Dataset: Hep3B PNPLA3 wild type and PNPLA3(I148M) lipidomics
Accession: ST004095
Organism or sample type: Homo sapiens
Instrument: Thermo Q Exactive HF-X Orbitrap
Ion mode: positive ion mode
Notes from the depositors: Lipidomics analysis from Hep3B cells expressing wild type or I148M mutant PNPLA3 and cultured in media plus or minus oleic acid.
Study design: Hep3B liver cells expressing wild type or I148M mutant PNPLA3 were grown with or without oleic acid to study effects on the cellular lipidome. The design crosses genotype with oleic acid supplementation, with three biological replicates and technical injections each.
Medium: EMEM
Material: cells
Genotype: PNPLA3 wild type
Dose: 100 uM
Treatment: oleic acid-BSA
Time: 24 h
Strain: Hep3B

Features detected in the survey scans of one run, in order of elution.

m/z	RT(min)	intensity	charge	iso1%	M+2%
599.5026	19.93	6.8e6	1	50	-
1449.0509	19.93	5.1e6	1	89	51
969.7296	19.93	4.9e6	1	80	38
1004.8265	19.93	4.3e6	1	59	-
1423.0364	19.93	4.0e6	1	108	51
838.7793	19.93	1.7e6	-	-	-
1459.0440	19.93	1.5e6	-	-	-
302.7886	19.93	1.4e6	-	-	-
856.7449	19.93	1.3e6	-	-	-
686.6269	19.95	7.9e6	-	-	-
589.5184	19.95	5.7e6	1	43	-
1716.5078	19.95	5.6e6	-	-	-
1879.5680	19.95	4.0e6	1	125	94
1777.5244	19.95	3.6e6	1	115	107
940.3189	19.95	3.0e6	-	-	-
990.8450	19.95	2.1e6	-	-	-
700.6060	19.95	1.9e6	-	-	-
841.7149	19.95	1.9e6	-	-	-
237.1958	19.95	1.3e6	-	-	-
237.2024	19.95	1.3e6	-	-	-
701.5822	19.95	1.2e6	-	-	-
237.4527	19.95	1.0e6	-	-	-
1765.5219	19.96	7.7e6	1	96	72
1853.5537	19.96	5.7e6	1	110	63
649.5183	19.96	5.5e6	1	54	-
1803.5394	19.96	4.7e6	1	126	85
1791.5375	19.96	3.8e6	1	110	72
953.8111	19.96	2.0e6	-	-	-
932.7779	19.96	1.6e6	-	-	-
1718.5095	19.96	1.4e6	-	-	-
856.6875	19.96	1.1e6	-	-	-
496.4200	19.96	1.0e6	-	-	-
535.4716	19.98	8.0e6	1	53	-
561.4872	19.98	7.5e6	1	51	-
1739.5057	19.98	6.6e6	1	115	97
1829.5490	19.98	4.8e6	1	82	-
813.6934	19.98	4.4e6	1	62	33
1625.4588	19.98	3.7e6	1	116	66
509.4559	19.98	3.7e6	1	40	-
916.7922	19.98	3.3e6	1	72	-
1827.5372	19.98	2.7e6	-	-	-
906.7607	19.98	2.1e6	-	-	-
1599.4417	19.98	1.9e6	1	99	-
815.7810	19.98	1.7e6	-	-	-
1458.0382	19.98	1.5e6	-	-	-
861.8231	19.98	1.3e6	-	-	-
540.4464	19.98	1.2e6	-	-	-
290.2684	19.98	1.1e6	-	-	-
1651.4764	19.99	5.4e6	1	122	78
1689.4890	19.99	5.2e6	1	111	85
1678.4936	19.99	4.6e6	1	61	-
943.7138	19.99	4.4e6	1	58	-
978.8135	19.99	4.0e6	1	53	-
1663.4737	19.99	3.3e6	1	107	68
1717.5117	19.99	3.3e6	1	32	-
1713.4881	19.99	3.1e6	1	136	-
623.5027	19.99	2.4e6	-	-	-
881.6989	19.99	2.2e6	-	-	-
537.4867	19.99	2.0e6	-	-	-
438.3785	19.99	1.4e6	-	-	-
829.6681	19.99	1.3e6	-	-	-
1475.0667	20.01	7.6e6	-	-	-
665.6546	20.01	3.8e6	-	-	-
901.7253	20.01	3.6e6	1	52	-
890.7792	20.01	3.6e6	1	81	-
985.8794	20.01	3.0e6	-	-	-
718.6453	20.01	2.5e6	-	-	-
855.6838	20.01	2.3e6	-	-	-
1705.5112	20.01	1.5e6	-	-	-
704.6291	20.01	1.4e6	-	-	-
600.4678	20.01	1.2e6	-	-	-
669.6255	20.01	7.8e5	-	-	-
1477.0729	20.02	4.1e6	1	31	-
962.8161	20.02	2.7e6	1	90	57
894.7017	20.02	1.9e6	-	-	-
1026.8474	20.04	6.5e6	1	97	36
865.7251	20.04	6.0e6	1	67	27
587.5027	20.05	2.3e6	-	-	-
882.7023	20.05	1.2e6	-	-	-
602.5217	20.05	1.1e6	-	-	-
717.6128	20.05	1.1e6	-	-	-
680.4794	20.05	1.1e6	-	-	-
891.7399	20.07	4.6e6	1	45	-
760.5826	20.07	1.8e6	-	-	-
907.7171	20.07	1.6e6	-	-	-
942.8107	20.07	1.2e6	-	-	-
419.3151	20.07	1.0e6	-	-	-
746.6581	20.08	2.6e6	-	-	-
729.6574	20.08	2.3e6	-	-	-
614.4830	20.08	1.8e6	-	-	-
964.9081	20.08	1.3e6	-	-	-
890.9610	20.08	9.6e5	-	-	-
1006.8425	20.10	3.1e6	1	67	-
679.5660	20.10	1.5e6	-	-	-
732.5492	20.10	9.5e5	-	-	-
945.7293	20.11	7.9e6	1	79	35
984.8765	20.11	7.6e6	-	-	-
907.7736	20.11	4.0e6	-	-	-
933.0735	20.11	3.7e6	-	-	-
1768.5393	20.11	3.2e6	1	59	34
1794.5549	20.11	2.3e6	-	-	-
759.6720	20.11	1.2e6	1	75	-
282.2786	20.11	9.5e5	-	-	-
683.6081	20.13	4.7e6	-	-	-
966.8458	20.13	3.7e6	-	-	-
971.7456	20.13	2.9e6	1	83	-
965.8291	20.13	2.4e6	-	-	-
231.1956	20.13	2.1e6	-	-	-
231.2025	20.13	2.0e6	-	-	-
924.2934	20.13	1.7e6	-	-	-
231.4467	20.13	1.5e6	-	-	-
688.5198	20.13	9.8e5	-	-	-
639.5814	20.13	9.2e5	-	-	-
920.7173	20.14	2.8e6	-	-	-
702.6501	20.14	2.3e6	-	-	-
1836.5264	20.14	2.2e6	1	131	96
482.4048	20.14	1.6e6	-	-	-
940.8248	20.14	1.4e6	-	-	-
338.3411	20.14	8.8e5	-	-	-
1779.5377	20.15	6.6e6	1	93	-
599.5029	20.15	4.6e6	-	-	-
651.5340	20.15	3.7e6	-	-	-
797.7421	20.15	3.6e6	-	-	-
908.7784	20.15	3.4e6	1	47	-
652.5370	20.15	2.6e6	1	53	-
933.7889	20.15	2.4e6	-	-	-
882.7625	20.15	2.2e6	-	-	-
556.4414	20.15	1.4e6	-	-	-
526.4314	20.17	1.9e6	-	-	-
904.7948	20.18	4.6e6	1	58	-
881.7516	20.20	4.5e6	-	-	-
218.9483	20.20	2.1e6	-	-	-
856.0500	20.22	8.1e6	-	-	-
841.5818	20.22	8.0e6	-	-	-
214.4537	20.22	6.6e6	-	-	-
842.5726	20.22	4.2e6	-	-	-
857.0637	20.22	4.1e6	-	-	-
868.2570	20.22	4.0e6	-	-	-
883.4179	20.22	3.9e6	-	-	-
218.6920	20.22	3.5e6	-	-	-
212.1882	20.22	3.3e6	-	-	-
212.1939	20.22	2.9e6	-	-	-
212.4393	20.22	2.2e6	-	-	-
867.2643	20.23	6.7e6	-	-	-
882.4019	20.23	6.5e6	-	-	-
218.9433	20.23	2.5e6	-	-	-
214.4494	20.24	7.6e6	-	-	-
827.7091	20.24	6.2e6	1	55	42
218.6981	20.24	3.5e6	-	-	-
212.4445	20.24	2.4e6	-	-	-
302.7880	20.26	2.2e6	-	-	-
1603.4669	20.28	5.5e6	-	-	-
549.5123	20.28	1.9e6	-	-	-
815.8963	20.29	3.1e6	-	-	-
302.7929	20.29	2.6e6	-	-	-
905.8006	20.29	2.0e6	-	-	-
857.7588	20.31	4.4e6	-	-	-
1685.4595	20.31	3.2e6	-	-	-
663.4536	20.31	2.0e6	-	-	-
886.7840	20.32	7.8e6	1	51	-
225.2015	20.32	1.9e6	-	-	-
1736.4899	20.33	3.8e6	1	104	-
1808.5715	20.33	3.8e6	-	-	-
1782.5507	20.33	3.3e6	-	-	-
1762.5076	20.33	2.9e6	1	114	62
1710.4783	20.33	2.9e6	-	-	-
570.4569	20.33	2.7e6	-	-	-
225.1959	20.33	1.8e6	-	-	-
218.9487	20.33	1.6e6	-	-	-
896.7190	20.35	4.2e6	-	-	-
895.7145	20.35	3.9e6	-	-	-
860.7669	20.35	3.8e6	1	67	-
931.8135	20.35	3.8e6	-	-	-
1712.4812	20.35	2.3e6	-	-	-
1667.5031	20.37	3.2e6	1	117	79
700.6059	20.37	1.9e6	-	-	-
1693.5202	20.38	6.5e6	1	118	-
1028.8605	20.38	5.0e6	1	68	-
985.8800	20.38	2.3e6	-	-	-
1809.5827	20.40	7.9e6	1	153	-
900.8812	20.40	5.7e6	1	72	-
956.8243	20.40	4.5e6	1	80	-
982.8397	20.40	4.4e6	-	-	-
1835.5959	20.40	3.9e6	1	129	-
947.7429	20.40	3.7e6	-	-	-
883.7730	20.40	3.4e6	1	87	-
910.7910	20.40	3.1e6	-	-	-
1696.5332	20.40	1.9e6	-	-	-
231.7000	20.40	1.3e6	-	-	-
921.7303	20.41	4.5e6	1	65	-
834.7537	20.41	2.9e6	-	-	-
1789.5232	20.41	2.7e6	-	-	-
231.7056	20.41	1.1e6	-	-	-
718.6449	20.42	2.3e6	-	-	-
944.8255	20.44	5.1e6	1	66	-
1054.8791	20.44	4.5e6	1	91	-
909.7310	20.44	3.4e6	1	57	-
526.4308	20.44	1.6e6	-	-	-
1739.5093	20.46	4.3e6	-	-	-
214.4493	20.46	4.0e6	-	-	-
617.5496	20.46	2.4e6	-	-	-
666.6579	20.46	2.0e6	-	-	-
222.2019	20.46	1.6e6	-	-	-
222.1961	20.46	1.6e6	-	-	-
725.6869	20.46	1.4e6	-	-	-
556.4414	20.46	1.2e6	-	-	-
600.4682	20.46	9.2e5	-	-	-
1712.4959	20.47	2.7e6	-	-	-
1821.5837	20.47	2.1e6	1	85	-
658.5951	20.47	1.7e6	-	-	-
215.6979	20.47	1.6e6	-	-	-
1713.4960	20.49	6.0e6	-	-	-
863.6899	20.49	5.3e6	-	-	-
862.3242	20.49	1.8e6	-	-	-
215.6922	20.49	1.7e6	-	-	-
614.4827	20.49	1.7e6	-	-	-
215.9433	20.49	1.4e6	-	-	-
591.5317	20.50	5.2e6	1	48	-
883.7141	20.50	4.1e6	1	70	-
1687.4790	20.50	3.9e6	1	43	-
274.2736	20.50	2.1e6	-	-	-
683.6560	20.50	1.8e6	-	-	-
1776.5260	20.50	1.8e6	-	-	-
1795.5652	20.50	1.7e6	1	139	-
930.8343	20.51	4.8e6	-	-	-
892.7961	20.51	4.6e6	1	53	-
857.6986	20.51	2.5e6	-	-	-
438.3780	20.51	1.3e6	-	-	-
931.7722	20.53	5.5e6	1	77	-
665.6540	20.53	3.7e6	-	-	-
723.6004	20.53	2.6e6	-	-	-
1823.5980	20.55	5.9e6	1	110	95
665.5970	20.55	4.9e6	1	43	-
683.6079	20.55	4.0e6	-	-	-
815.7082	20.55	2.5e6	-	-	-
615.5340	20.55	1.8e6	-	-	-
729.6560	20.55	1.6e6	-	-	-
686.6264	20.56	8.1e6	-	-	-
999.7768	20.56	6.4e6	1	77	34
961.8203	20.56	6.3e6	1	52	-
1861.6152	20.56	3.2e6	1	133	-
969.9538	20.56	2.4e6	-	-	-
970.9436	20.56	1.9e6	-	-	-
1835.5971	20.56	1.9e6	1	156	-
313.3207	20.56	1.8e6	-	-	-
967.8815	20.56	1.7e6	-	-	-
879.7398	20.56	1.5e6	-	-	-
244.9581	20.56	1.4e6	-	-	-
704.6296	20.56	1.3e6	-	-	-
1034.8728	20.58	6.4e6	1	88	38
1849.6139	20.58	4.3e6	1	139	86
1020.8908	20.58	3.2e6	1	75	-
244.7145	20.58	2.0e6	-	-	-
244.7072	20.58	1.9e6	-	-	-
988.8798	20.58	1.6e6	-	-	-
978.2890	20.58	1.6e6	-	-	-
717.6128	20.58	1.2e6	-	-	-
935.8053	20.59	4.8e6	1	68	-
657.5920	20.59	3.2e6	-	-	-
746.6586	20.59	2.2e6	-	-	-
1875.6307	20.59	2.0e6	1	82	-
963.9062	20.59	1.9e6	-	-	-
724.6043	20.59	1.5e6	-	-	-
1008.8576	20.60	7.1e6	1	55	-
653.5503	20.60	5.8e6	1	46	-
973.7616	20.60	5.7e6	1	59	29
699.6024	20.60	2.6e6	-	-	-
995.8777	20.60	2.5e6	-	-	-
238.2033	20.60	1.6e6	-	-	-
238.4545	20.60	1.1e6	-	-	-
338.3416	20.60	8.0e5	-	-	-
984.8779	20.62	6.4e6	-	-	-
687.6299	20.62	2.5e6	-	-	-
658.5093	20.62	1.5e6	-	-	-
238.2102	20.62	1.3e6	-	-	-
824.7680	20.64	5.8e6	1	73	-
923.7454	20.64	5.7e6	-	-	-
1863.6256	20.64	4.8e6	1	128	-
966.8478	20.64	2.4e6	-	-	-
631.5652	20.64	2.2e6	-	-	-
944.8601	20.65	4.6e6	-	-	-
225.9568	20.67	3.2e6	-	-	-
885.7894	20.68	4.9e6	1	89	-
225.7063	20.68	4.4e6	-	-	-
604.5659	20.68	2.8e6	-	-	-
225.6995	20.69	5.0e6	-	-	-
1786.5895	20.69	3.6e6	-	-	-
225.9506	20.69	3.1e6	-	-	-
302.7904	20.69	3.1e6	-	-	-
870.2465	20.72	7.8e6	-	-	-
859.7714	20.72	5.1e6	-	-	-
219.2021	20.72	4.3e6	-	-	-
219.4470	20.72	3.6e6	-	-	-
881.7559	20.74	8.2e6	1	77	-
214.4512	20.74	8.1e6	-	-	-
885.4603	20.74	6.7e6	-	-	-
219.1959	20.74	4.4e6	-	-	-
933.8306	20.74	3.6e6	-	-	-
876.3286	20.74	3.3e6	-	-	-
843.5705	20.77	5.2e6	-	-	-
858.0922	20.77	4.9e6	-	-	-
212.6977	20.77	3.1e6	-	-	-
844.5631	20.77	3.1e6	-	-	-
859.1069	20.77	2.8e6	-	-	-
212.6924	20.77	2.5e6	-	-	-
575.5025	20.79	7.5e6	1	40	-
212.9486	20.79	2.3e6	-	-	-
871.7157	20.80	2.0e6	-	-	-
978.8477	20.81	7.0e6	-	-	-
549.4870	20.81	6.9e6	1	43	-
606.5492	20.81	5.3e6	-	-	-
992.8641	20.81	3.6e6	1	65	-
1714.5037	20.81	3.5e6	1	128	71
1742.5332	20.81	2.7e6	-	-	-
1814.6183	20.83	8.2e6	-	-	-
914.8172	20.83	6.0e6	1	67	-
629.5501	20.83	5.9e6	1	64	-
902.9209	20.83	5.3e6	-	-	-
523.4714	20.83	4.7e6	-	-	-
601.5186	20.83	4.5e6	1	51	-
1723.5678	20.84	8.0e6	1	127	62
580.5374	20.84	4.7e6	-	-	-
958.8420	20.84	3.9e6	1	75	-
923.7450	20.84	2.7e6	-	-	-
1671.5387	20.84	2.0e6	1	132	-
1839.6298	20.86	3.8e6	1	126	76
927.8199	20.86	3.7e6	-	-	-
668.6157	20.86	2.4e6	-	-	-
482.4046	20.86	1.5e6	-	-	-
664.4562	20.86	1.0e6	-	-	-
870.7583	20.87	4.3e6	-	-	-
1865.6461	20.87	2.7e6	1	118	92
570.4570	20.87	1.7e6	-	-	-
985.8180	20.89	5.2e6	1	71	-
681.5817	20.89	2.7e6	1	63	-
1001.7939	20.89	2.1e6	-	-	-
949.7599	20.89	1.8e6	-	-	-
911.8081	20.89	1.6e6	-	-	-
1827.6302	20.90	7.9e6	1	144	92
862.7845	20.90	7.7e6	1	58	-
933.7873	20.90	5.7e6	1	60	25
972.8569	20.90	4.6e6	1	82	-
937.7626	20.90	3.9e6	1	59	-
1892.6644	20.90	3.0e6	-	-	-
1879.6631	20.90	2.8e6	1	154	-
874.7875	20.90	2.0e6	-	-	-
655.5652	20.90	1.8e6	-	-	-
313.3208	20.90	1.7e6	-	-	-
900.8049	20.90	1.5e6	-	-	-
1853.6449	20.92	5.4e6	1	122	104
690.6176	20.92	4.8e6	1	55	-
959.8012	20.92	3.7e6	-	-	-
960.8061	20.92	3.6e6	-	-	-
917.9418	20.92	3.5e6	-	-	-
631.5646	20.92	3.5e6	1	39	-
666.6578	20.92	2.1e6	-	-	-
658.5952	20.92	1.8e6	-	-	-
229.2040	20.92	1.4e6	-	-	-
937.8167	20.92	1.2e6	-	-	-
1801.6159	20.93	6.5e6	1	134	-
1794.5723	20.93	2.3e6	-	-	-
891.3309	20.93	1.8e6	-	-	-
1796.5766	20.93	1.7e6	-	-	-
683.6565	20.93	1.5e6	-	-	-
704.6302	20.93	1.3e6	-	-	-
911.7450	20.95	5.8e6	1	66	36
891.7161	20.95	5.2e6	-	-	-
665.5976	20.95	5.1e6	1	43	-
914.8165	20.95	3.8e6	-	-	-
891.9012	20.95	3.8e6	-	-	-
1563.3984	20.95	2.1e6	-	-	-
967.8784	20.95	1.9e6	-	-	-
890.3293	20.95	1.8e6	-	-	-
719.6480	20.95	1.6e6	-	-	-
222.9506	20.95	1.5e6	-	-	-
222.9567	20.95	1.3e6	-	-	-
1590.4191	20.95	1.3e6	-	-	-
883.0946	20.96	6.2e6	-	-	-
898.6401	20.96	5.8e6	-	-	-
1768.5553	20.96	4.1e6	1	127	89
884.0856	20.96	3.9e6	-	-	-
899.6551	20.96	3.6e6	-	-	-
222.6998	20.96	2.0e6	-	-	-
222.7061	20.96	1.8e6	-	-	-
282.2787	20.96	1.0e6	-	-	-
556.4420	20.96	9.4e5	-	-	-
1742.5383	20.98	4.1e6	1	93	51
985.8783	20.98	2.8e6	-	-	-
589.5182	20.98	2.7e6	1	58	-
892.3307	20.98	1.1e6	-	-	-
978.8471	20.99	7.6e6	1	72	-
703.6250	20.99	5.5e6	-	-	-
563.5024	20.99	5.0e6	1	35	-
718.6448	20.99	2.5e6	-	-	-
716.6328	20.99	2.5e6	1	62	-
1716.5218	20.99	2.4e6	1	134	-
1564.4045	20.99	2.3e6	-	-	-
216.1960	20.99	1.6e6	-	-	-
701.5824	20.99	1.3e6	-	-	-
246.2425	20.99	9.7e5	-	-	-
